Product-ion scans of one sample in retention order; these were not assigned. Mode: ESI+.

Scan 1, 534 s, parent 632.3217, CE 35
[
(615.3839, 100%)
(597.3222, 53%)
(621.3105, 33%)
(614.3130, 31%)
(596.4120, 30%)
(620.3192, 16%)
(624.0932, 15%)
(232.1590, 14%)
(609.3729, 11%)
(494.3763, 9%)
(606.1994, 9%)
(470.3682, 9%)
(453.1262, 9%)
(603.0938, 9%)
(579.5214, 8%)
(595.0956, 8%)
(543.2491, 8%)
(607.6990, 8%)
]

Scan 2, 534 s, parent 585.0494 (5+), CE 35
[
(1965.2751, 100%)
(1972.8025, 28%)
(574.5657, 23%)
(568.4085, 21%)
(1915.6082, 20%)
(1941.5549, 15%)
(1966.2186, 11%)
(1999.6702, 10%)
(1995.5730, 9%)
(1964.2981, 8%)
(1954.9052, 6%)
(573.2960, 6%)
(1892.4954, 6%)
(1897.1644, 6%)
(1898.4954, 5%)
(1912.7863, 5%)
(561.7496, 5%)
(576.6748, 5%)
]

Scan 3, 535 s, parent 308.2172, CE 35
[
(290.2180, 100%)
(272.1778, 74%)
(239.2106, 16%)
(234.1507, 15%)
(203.1401, 12%)
(298.6991, 10%)
(188.1114, 10%)
(291.2893, 9%)
(185.1894, 9%)
(170.1027, 8%)
(254.1854, 8%)
(216.1798, 7%)
(221.1711, 7%)
(129.1253, 5%)
(146.1224, 5%)
(219.2057, 4%)
(273.2928, 3%)
(155.0499, 3%)
]

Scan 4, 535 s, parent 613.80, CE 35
[
(599.7633, 100%)
(601.4634, 71%)
(595.7475, 68%)
(602.4341, 62%)
(596.5151, 54%)
(571.7621, 39%)
(598.8883, 38%)
(547.2148, 33%)
(583.2249, 30%)
(604.1179, 29%)
(577.9644, 28%)
(589.4276, 24%)
(586.2086, 23%)
(605.0972, 20%)
(585.4438, 15%)
(562.4443, 15%)
(606.1988, 13%)
(546.3384, 13%)
]

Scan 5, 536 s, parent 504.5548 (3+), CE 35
[
(476.6733, 100%)
(486.7733, 73%)
(492.7784, 62%)
(494.8266, 22%)
(496.0047, 13%)
(450.8272, 11%)
(492.0321, 10%)
(472.8139, 9%)
(461.8615, 9%)
(485.8413, 8%)
(480.7016, 8%)
(475.0226, 8%)
(422.8194, 6%)
(482.2912, 5%)
(675.3004, 5%)
(473.9266, 5%)
(467.9511, 5%)
(463.2026, 4%)
]

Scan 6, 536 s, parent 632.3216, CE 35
[
(621.8111, 100%)
(615.0607, 95%)
(597.3729, 55%)
(562.0966, 43%)
(600.3738, 38%)
(619.4210, 35%)
(615.7210, 34%)
(606.3729, 33%)
(578.6095, 33%)
(622.6534, 33%)
(609.7643, 30%)
(495.3149, 22%)
(382.4019, 21%)
(546.1694, 19%)
(512.2341, 18%)
(529.6650, 17%)
(394.1288, 15%)
(564.3177, 14%)
]

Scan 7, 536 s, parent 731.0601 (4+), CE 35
[
(1926.0101, 100%)
(717.9842, 75%)
(1992.6578, 46%)
(710.4598, 42%)
(1986.5975, 38%)
(1895.0984, 32%)
(1947.6842, 27%)
(1985.5436, 25%)
(1965.0636, 24%)
(1995.4841, 23%)
(1956.3878, 20%)
(1899.3527, 15%)
(1976.1923, 14%)
(1998.4186, 12%)
(1982.1080, 11%)
(1987.2366, 11%)
(712.8563, 11%)
(1967.7137, 10%)
]

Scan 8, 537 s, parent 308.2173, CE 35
[
(290.1923, 100%)
(272.1681, 69%)
(234.2118, 17%)
(239.1967, 14%)
(203.1504, 13%)
(298.7933, 12%)
(254.2078, 9%)
(185.1295, 9%)
(221.1502, 8%)
(188.1216, 8%)
(291.2567, 7%)
(170.1518, 7%)
(216.1319, 5%)
(146.1307, 4%)
(129.1014, 4%)
(155.0709, 3%)
(153.1190, 3%)
(255.2314, 2%)
]

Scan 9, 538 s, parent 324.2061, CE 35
[
(268.2176, 100%)
(212.1596, 5%)
(282.7237, 1%)
]

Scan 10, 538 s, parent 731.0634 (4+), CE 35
[
(1969.1609, 100%)
(1903.7311, 77%)
(1981.1570, 33%)
(717.9776, 32%)
(710.4412, 26%)
(1946.2997, 25%)
(1974.7644, 20%)
(1783.2367, 17%)
(1906.7811, 14%)
(1927.8591, 11%)
(1826.4412, 11%)
(1960.7513, 9%)
(1984.5168, 9%)
(1989.6604, 9%)
(1965.6439, 8%)
(1860.0831, 7%)
(1918.6809, 7%)
(1935.5104, 6%)
]

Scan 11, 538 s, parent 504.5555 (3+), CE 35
[
(476.6877, 100%)
(486.7571, 64%)
(492.6883, 56%)
(494.9326, 17%)
(450.7951, 11%)
(486.0880, 11%)
(480.6942, 10%)
(472.7686, 9%)
(470.7190, 8%)
(432.8994, 7%)
(438.7091, 5%)
(422.8078, 5%)
(491.2737, 4%)
(444.5499, 4%)
(487.4473, 3%)
(395.7744, 3%)
(649.0980, 3%)
(459.9579, 3%)
]

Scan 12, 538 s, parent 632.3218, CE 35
[
(609.9449, 100%)
(597.6013, 96%)
(622.5998, 91%)
(620.3492, 80%)
(561.7264, 58%)
(272.3088, 33%)
(462.3177, 31%)
(454.4298, 28%)
(544.3453, 22%)
(329.3685, 20%)
(477.1497, 19%)
(290.0142, 16%)
(394.4231, 16%)
(232.1713, 7%)
(525.2667, 6%)
]

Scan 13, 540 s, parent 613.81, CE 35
[
(595.3735, 100%)
(599.8708, 85%)
(601.3006, 81%)
(591.2361, 67%)
(596.4055, 54%)
(578.3334, 50%)
(585.3608, 36%)
(553.3494, 35%)
(569.1757, 32%)
(581.6477, 32%)
(542.3589, 29%)
(477.1308, 25%)
(587.9978, 23%)
(604.8396, 22%)
(543.9801, 22%)
(544.6149, 22%)
(505.5286, 21%)
(345.3829, 20%)
]

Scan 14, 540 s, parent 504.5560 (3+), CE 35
[
(476.7660, 100%)
(492.8028, 95%)
(486.7656, 67%)
(494.7918, 16%)
(451.1064, 13%)
(485.8437, 13%)
(476.1583, 12%)
(490.8847, 9%)
(444.8344, 9%)
(480.2768, 9%)
(474.8258, 6%)
(495.6856, 6%)
(689.8663, 5%)
(324.9561, 4%)
(433.0605, 4%)
(415.0760, 4%)
(477.5695, 3%)
(422.6881, 3%)
]

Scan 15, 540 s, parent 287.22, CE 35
[
(274.9292, 100%)
(277.7332, 30%)
(252.2356, 25%)
(214.9294, 11%)
(261.3162, 6%)
(257.2608, 6%)
(199.1099, 6%)
(229.8389, 4%)
]

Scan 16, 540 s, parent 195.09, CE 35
[
(138.0125, 100%)
(88.9651, 12%)
(153.9672, 11%)
(183.8996, 7%)
(163.0026, 6%)
(133.0647, 6%)
(138.9547, 4%)
(53.0188, 3%)
(177.0722, 3%)
(124.1011, 3%)
(151.0921, 3%)
(152.9712, 2%)
(110.0900, 2%)
(87.0038, 2%)
(102.0860, 1%)
(186.1379, 1%)
(188.8683, 1%)
]

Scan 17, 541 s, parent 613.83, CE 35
[
(596.3058, 100%)
(604.8851, 38%)
(589.9211, 34%)
(559.4742, 26%)
(465.4517, 15%)
(551.0806, 12%)
(587.3640, 10%)
(256.1700, 8%)
(536.3485, 7%)
(579.2852, 6%)
(583.3537, 5%)
(322.1711, 5%)
(555.0228, 3%)
(255.1481, 2%)
]

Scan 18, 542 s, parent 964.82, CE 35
[
(895.4616, 100%)
(330.7032, 56%)
(740.4626, 29%)
]

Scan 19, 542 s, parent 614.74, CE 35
[
(587.3755, 100%)
(597.1378, 66%)
(596.2243, 60%)
(565.1330, 50%)
(568.7274, 49%)
(600.8674, 37%)
(572.7598, 34%)
(604.9796, 30%)
(563.5295, 29%)
(600.2154, 29%)
(574.9748, 22%)
(216.0481, 12%)
(535.2029, 11%)
(237.1699, 10%)
(381.3036, 9%)
(248.1644, 8%)
(383.3412, 7%)
(434.4254, 5%)
]

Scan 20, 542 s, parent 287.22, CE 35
[
(277.7506, 100%)
(268.8658, 47%)
(174.9283, 22%)
(245.9508, 19%)
(279.3030, 19%)
(280.7685, 18%)
(275.0740, 17%)
(223.0562, 16%)
(188.9207, 13%)
(206.0952, 10%)
(251.0729, 9%)
(197.0215, 8%)
(149.0493, 7%)
(182.8958, 5%)
(244.2357, 5%)
(128.9136, 4%)
(225.0427, 3%)
(157.1805, 3%)
]

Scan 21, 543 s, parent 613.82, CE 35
[
(601.4351, 100%)
(596.1454, 81%)
(595.2693, 75%)
(599.9519, 59%)
(602.6292, 37%)
(597.2491, 36%)
(587.0562, 32%)
(536.5235, 30%)
(527.5615, 22%)
(579.4108, 19%)
(587.8075, 18%)
(524.2988, 17%)
(592.6080, 16%)
(605.0884, 16%)
(541.3898, 16%)
(575.0492, 15%)
(573.7988, 14%)
(589.4014, 14%)
]

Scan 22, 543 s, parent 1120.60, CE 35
[
(990.2272, 100%)
(970.2844, 42%)
(870.2509, 41%)
(1000.7574, 33%)
(958.8365, 32%)
(604.2174, 16%)
(878.3042, 12%)
]

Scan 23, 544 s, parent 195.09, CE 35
[
(137.9735, 100%)
(89.0094, 5%)
(153.9334, 4%)
(175.1215, 4%)
(133.0714, 3%)
(110.0834, 2%)
(186.8048, 2%)
(166.7936, 2%)
]

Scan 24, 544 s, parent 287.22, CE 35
[
(279.3222, 100%)
(260.2692, 96%)
(265.1748, 74%)
(275.7527, 63%)
(271.1652, 62%)
(223.0153, 52%)
(163.0362, 51%)
(242.0234, 49%)
(245.9756, 39%)
(266.2311, 35%)
(269.3382, 34%)
(176.1223, 32%)
(124.9599, 27%)
(241.2212, 25%)
(199.0954, 25%)
(206.1411, 14%)
(189.2091, 13%)
(156.1812, 11%)
]

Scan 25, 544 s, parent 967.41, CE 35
[
(949.4212, 100%)
(272.4683, 33%)
(805.4716, 31%)
]

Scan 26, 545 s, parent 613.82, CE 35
[
(601.4308, 100%)
(604.8556, 56%)
(600.1642, 42%)
(579.1941, 39%)
(547.3076, 38%)
(587.5437, 36%)
(595.6074, 35%)
(591.2562, 28%)
(572.2341, 27%)
(531.5209, 22%)
(596.5239, 21%)
(585.3715, 20%)
(590.0367, 20%)
(602.0908, 19%)
(589.1766, 19%)
(570.9932, 17%)
(541.7720, 16%)
(514.7972, 16%)
]

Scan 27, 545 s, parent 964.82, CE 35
[
(404.1356, 100%)
(946.9234, 53%)
(788.7878, 18%)
]

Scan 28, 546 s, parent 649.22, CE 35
[
(640.0659, 100%)
(631.8788, 88%)
(631.1971, 86%)
(613.5690, 73%)
(636.3300, 56%)
(624.8876, 50%)
(623.7103, 43%)
(634.9628, 42%)
(526.2656, 35%)
(594.3794, 35%)
(637.6459, 25%)
(626.0444, 21%)
(521.3714, 18%)
(622.5796, 17%)
(641.1987, 16%)
(456.0411, 15%)
(568.2162, 14%)
(582.6788, 12%)
]

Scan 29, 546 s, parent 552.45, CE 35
[
(534.2354, 100%)
(524.4427, 45%)
(540.2567, 39%)
(542.2593, 30%)
(511.6552, 30%)
(538.5239, 29%)
(486.6673, 21%)
(520.5296, 15%)
(445.8464, 13%)
(464.4208, 13%)
(516.4579, 12%)
(480.5072, 11%)
(528.9592, 10%)
(545.6815, 10%)
(521.6058, 6%)
(535.0562, 5%)
(537.8105, 4%)
(461.4196, 3%)
]

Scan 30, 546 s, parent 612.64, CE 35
[
(599.7006, 100%)
(594.8862, 66%)
(600.4286, 58%)
(601.2233, 58%)
(594.1990, 54%)
(567.1155, 48%)
(598.7037, 45%)
(559.7816, 27%)
(568.4846, 26%)
(585.5978, 24%)
(596.8458, 21%)
(450.7331, 20%)
(604.8402, 19%)
(520.5131, 18%)
(611.0268, 15%)
(580.4332, 15%)
(579.2773, 12%)
(603.0795, 12%)
]

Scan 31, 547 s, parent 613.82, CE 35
[
(601.8901, 100%)
(586.8460, 76%)
(596.4840, 71%)
(589.9092, 57%)
(595.5776, 54%)
(585.5845, 49%)
(563.9435, 45%)
(602.7602, 41%)
(571.9209, 33%)
(579.0816, 32%)
(604.8945, 27%)
(577.1503, 26%)
(600.4138, 25%)
(518.7527, 24%)
(579.8918, 23%)
(543.1612, 22%)
(582.6686, 22%)
(598.2331, 21%)
]

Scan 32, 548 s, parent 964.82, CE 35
[
(749.9081, 100%)
(528.2512, 9%)
(745.9121, 6%)
]

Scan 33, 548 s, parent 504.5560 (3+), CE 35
[
(476.9577, 100%)
(492.9178, 94%)
(486.7755, 59%)
(480.7405, 14%)
(495.3513, 11%)
(487.4517, 11%)
(470.7553, 8%)
(450.7580, 7%)
(445.1123, 7%)
(675.4866, 5%)
(481.3474, 5%)
(491.7731, 4%)
(472.8851, 4%)
(489.0512, 4%)
(496.1994, 4%)
(490.8097, 4%)
(474.8582, 3%)
(438.9438, 3%)
]

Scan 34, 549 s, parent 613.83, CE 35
[
(578.2288, 100%)
(586.9954, 73%)
(605.0035, 66%)
(559.2437, 57%)
(554.0152, 56%)
(588.9101, 46%)
(589.8472, 35%)
(560.4185, 31%)
(594.8130, 27%)
(522.3521, 25%)
(596.4494, 20%)
(572.4254, 18%)
(575.0754, 16%)
(445.3198, 10%)
(601.6799, 8%)
(386.9006, 7%)
(568.8334, 6%)
(507.8016, 5%)
]

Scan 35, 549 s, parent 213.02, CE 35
[
(166.8229, 100%)
(195.0527, 38%)
(171.8754, 20%)
(177.1264, 16%)
(207.9515, 8%)
(204.1899, 4%)
(97.8703, 3%)
(126.9578, 2%)
(95.0269, 2%)
(131.1499, 2%)
(80.9226, 2%)
]

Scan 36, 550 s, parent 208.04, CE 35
[
(166.8730, 100%)
(151.9814, 29%)
(133.0243, 19%)
(146.1383, 17%)
(134.0804, 14%)
(196.1788, 10%)
(135.8813, 10%)
(96.9797, 7%)
(199.1047, 7%)
(128.9958, 6%)
(180.0632, 5%)
(177.9353, 5%)
(99.0622, 3%)
(88.9347, 2%)
(123.8401, 2%)
]

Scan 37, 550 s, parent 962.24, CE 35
[
(932.1346, 100%)
(929.3117, 61%)
(896.8354, 60%)
(637.7508, 17%)
]

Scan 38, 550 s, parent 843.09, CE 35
[
(828.6395, 100%)
(796.7355, 67%)
(826.2440, 57%)
(817.5155, 45%)
(783.2363, 43%)
(818.8874, 37%)
(578.4501, 26%)
(789.6751, 22%)
(776.9020, 16%)
(713.9186, 15%)
(803.1652, 9%)
]

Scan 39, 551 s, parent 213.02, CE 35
[
(195.1431, 100%)
(192.0884, 94%)
(184.1751, 19%)
(168.8220, 11%)
(109.0468, 8%)
(206.2588, 6%)
(177.0692, 6%)
]

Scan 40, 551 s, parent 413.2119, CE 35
[
(395.2284, 100%)
(377.2112, 71%)
(234.2242, 39%)
(216.1522, 31%)
(404.2551, 19%)
(396.2922, 11%)
(378.3017, 8%)
(198.1578, 6%)
(293.2896, 6%)
(359.2096, 5%)
(251.3039, 5%)
(341.3622, 5%)
(360.1980, 5%)
(232.1862, 5%)
(233.2279, 4%)
(215.1111, 4%)
(401.3683, 3%)
(275.2648, 2%)
]

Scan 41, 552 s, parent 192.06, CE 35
[
(150.9767, 100%)
(164.0282, 59%)
(183.1338, 57%)
(135.9419, 26%)
(174.0314, 20%)
(147.0405, 18%)
(161.9941, 16%)
(149.9240, 15%)
(148.8370, 9%)
(186.0599, 6%)
(146.1570, 4%)
]

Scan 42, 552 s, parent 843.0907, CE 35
[
(824.7039, 100%)
(818.5750, 94%)
(813.8958, 61%)
(600.6120, 39%)
(499.1998, 5%)
]

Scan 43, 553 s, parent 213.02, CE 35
[
(171.8409, 100%)
(195.0132, 27%)
(177.1256, 13%)
(196.0423, 10%)
(169.0146, 10%)
(204.1937, 8%)
(184.9297, 4%)
(156.0489, 4%)
(197.7752, 3%)
(120.9476, 3%)
(155.1336, 3%)
(207.1248, 3%)
(122.9659, 3%)
(182.8752, 2%)
(109.0880, 2%)
(86.0731, 1%)
(127.1518, 1%)
]

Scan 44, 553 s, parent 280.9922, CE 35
[
(239.7662, 100%)
(272.0658, 4%)
(248.1249, 2%)
]

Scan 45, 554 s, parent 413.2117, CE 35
[
(395.2076, 100%)
(377.2240, 73%)
(234.1810, 34%)
(216.1209, 31%)
(404.3133, 9%)
(378.3518, 9%)
(396.2751, 9%)
(251.2432, 7%)
(198.1258, 6%)
(293.2705, 6%)
(359.2399, 5%)
(215.1647, 4%)
(400.8028, 4%)
(324.2682, 4%)
(384.8209, 4%)
(232.1453, 3%)
(360.2614, 3%)
(329.3259, 2%)
]

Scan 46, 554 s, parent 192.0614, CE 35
[
(150.8414, 100%)
(163.9595, 82%)
(171.0187, 69%)
(156.1382, 48%)
(174.9215, 42%)
(94.0194, 18%)
(173.9720, 16%)
(146.9794, 11%)
(110.0022, 5%)
(184.1331, 4%)
]

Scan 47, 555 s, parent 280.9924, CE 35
[
(239.8925, 100%)
(272.2209, 2%)
]

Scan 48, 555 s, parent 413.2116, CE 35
[
(395.2292, 100%)
(377.2386, 71%)
(234.2089, 42%)
(216.1025, 34%)
(378.2614, 9%)
(293.2265, 8%)
(396.1932, 8%)
(359.2441, 8%)
(198.1747, 7%)
(251.1938, 7%)
(232.1655, 6%)
(404.1473, 6%)
(215.0594, 4%)
(400.6771, 4%)
(360.1928, 3%)
(275.2588, 3%)
(324.2537, 3%)
(341.2384, 3%)
]

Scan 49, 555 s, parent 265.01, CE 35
[
(223.9528, 100%)
(241.8039, 14%)
]

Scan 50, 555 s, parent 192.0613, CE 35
[
(151.0344, 100%)
(164.0645, 83%)
(156.1412, 41%)
(182.8275, 31%)
(174.1609, 25%)
(145.9440, 18%)
(179.9765, 10%)
(173.1005, 6%)
(159.8799, 5%)
]

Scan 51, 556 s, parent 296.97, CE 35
[
(255.7857, 100%)
(182.8896, 37%)
(264.7648, 35%)
(288.1736, 34%)
(278.9779, 25%)
(279.7210, 20%)
(251.1631, 20%)
(287.0734, 12%)
(261.1344, 7%)
(195.0176, 5%)
(216.1817, 5%)
(288.8318, 5%)
(239.1557, 4%)
(250.1407, 4%)
(294.9152, 4%)
(274.8854, 4%)
(290.1978, 4%)
(222.9962, 4%)
]

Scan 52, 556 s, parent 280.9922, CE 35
[
(239.8060, 100%)
(263.0949, 2%)
]

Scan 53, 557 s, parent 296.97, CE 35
[
(255.8958, 100%)
(265.0656, 25%)
(183.0093, 24%)
(251.0636, 15%)
(279.0439, 14%)
(252.7431, 7%)
(279.7135, 5%)
(226.7954, 5%)
(251.7227, 4%)
(200.8820, 3%)
(281.0297, 2%)
(239.1345, 2%)
(156.9840, 2%)
(240.9154, 2%)
(199.0368, 2%)
(253.9636, 2%)
(274.0080, 2%)
(270.2512, 1%)
]

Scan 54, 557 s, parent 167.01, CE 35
[
(125.9216, 100%)
(143.7758, 2%)
(146.2300, 1%)
]

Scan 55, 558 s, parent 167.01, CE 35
[
(125.8306, 100%)
(146.2035, 2%)
(143.8089, 1%)
]

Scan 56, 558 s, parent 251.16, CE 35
[
(233.1019, 100%)
(215.0666, 39%)
(234.2107, 26%)
(216.2005, 18%)
(198.1229, 6%)
(162.0111, 2%)
(143.0674, 2%)
(167.0451, 1%)
(88.9060, 1%)
]

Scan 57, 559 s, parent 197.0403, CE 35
[
(150.9276, 100%)
(155.9738, 2%)
(179.0352, 1%)
]

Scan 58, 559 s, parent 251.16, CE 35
[
(233.1130, 100%)
(215.1053, 39%)
(234.1579, 27%)
(216.1929, 21%)
(198.1102, 6%)
(162.0112, 2%)
(89.0540, 2%)
(167.1097, 2%)
(72.0896, 1%)
]

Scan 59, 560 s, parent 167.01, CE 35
[
(125.8486, 100%)
(143.7921, 2%)
(146.3297, 1%)
]

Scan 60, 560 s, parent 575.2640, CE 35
[
(539.2990, 100%)
(557.3662, 78%)
(460.9532, 30%)
(216.1797, 27%)
(458.9715, 27%)
(378.2693, 26%)
(396.3422, 26%)
(413.3065, 15%)
(459.9377, 13%)
(377.2019, 12%)
(234.2084, 11%)
(520.6584, 7%)
(552.8019, 6%)
(444.9285, 6%)
(540.4643, 5%)
(521.2952, 5%)
(198.1358, 5%)
(491.3332, 5%)
]

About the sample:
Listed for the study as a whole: food metagenome, blank sample
Acquired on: LTQ-FT (Thermo Fisher Scientific)
Sample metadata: organism: food metagenome; food: Honey
Project: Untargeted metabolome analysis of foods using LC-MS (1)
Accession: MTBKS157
